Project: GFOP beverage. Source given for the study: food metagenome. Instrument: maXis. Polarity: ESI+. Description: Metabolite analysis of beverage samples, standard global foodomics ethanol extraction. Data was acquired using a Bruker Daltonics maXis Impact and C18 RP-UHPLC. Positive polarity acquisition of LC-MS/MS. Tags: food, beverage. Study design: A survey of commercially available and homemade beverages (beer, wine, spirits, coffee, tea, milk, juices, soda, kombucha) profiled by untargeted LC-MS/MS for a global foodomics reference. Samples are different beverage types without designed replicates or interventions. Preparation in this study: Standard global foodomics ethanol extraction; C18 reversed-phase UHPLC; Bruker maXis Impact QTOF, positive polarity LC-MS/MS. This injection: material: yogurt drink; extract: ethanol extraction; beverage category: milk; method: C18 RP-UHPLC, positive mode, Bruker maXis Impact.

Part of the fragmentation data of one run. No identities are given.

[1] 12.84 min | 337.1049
(135.0030,1958); (335.2242,455); (337.1047,9999)

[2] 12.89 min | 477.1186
(135.0020,3991); (185.0425,2379); (203.0534,5517); (204.0607,773); (338.1080,552); (365.1050,9999); (366.1054,1471); (367.1148,768); (475.3216,947)

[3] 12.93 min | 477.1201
(132.9869,700); (135.0030,2424); (185.0414,2009); (203.0530,5122); (365.1043,9999); (366.1086,1669); (475.2800,524)

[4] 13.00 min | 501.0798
(135.0045,514); (160.0374,487); (185.0411,1257); (203.0523,3928); (204.0567,303); (365.1060,9999); (366.1107,1770); (367.1125,517)

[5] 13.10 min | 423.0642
(185.0417,2263); (203.0524,5366); (204.0586,341); (365.1057,9999); (366.1112,1120); (367.1136,329)

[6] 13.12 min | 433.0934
(185.0420,1714); (203.0528,4082); (365.1054,9999); (366.1077,1198)

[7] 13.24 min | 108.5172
(57.9372,9999); (72.9354,1700); (84.9473,1598); (87.0041,3791); (88.0052,2439); (97.0104,7929); (99.9460,3606); (101.9475,3667); (102.9550,2213); (106.0117,2951)

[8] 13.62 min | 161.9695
(112.0281,3730); (113.9638,4206); (114.9707,1044); (120.0142,1085); (127.0380,1036); (128.9503,1119); (131.9729,3481); (141.9584,5258); (146.9697,1083); (149.0595,6420); (150.0136,1626); (157.9938,1085); (158.9612,2590); (159.9690,9999)

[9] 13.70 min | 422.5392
(131.0010,6840); (149.0112,9999); (167.0234,5063); (415.9703,2697)

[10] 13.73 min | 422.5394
(131.0000,6699); (149.0133,9999); (164.9839,1534); (167.0245,2136); (393.9715,1592)

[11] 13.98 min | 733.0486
(115.0361,781); (130.9997,3271); (149.0117,3188); (167.0255,731); (377.0155,3994); (386.0187,897); (621.9568,930); (622.0270,9999); (623.0272,1063); (644.0112,5912)

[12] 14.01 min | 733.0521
(115.0348,1144); (131.0040,3691); (149.0126,3015); (167.0217,1273); (377.0194,5932); (386.0213,1870); (602.0242,1462); (622.0315,9999); (623.0352,1999); (641.0057,865); (644.0141,6655); (645.0123,835)
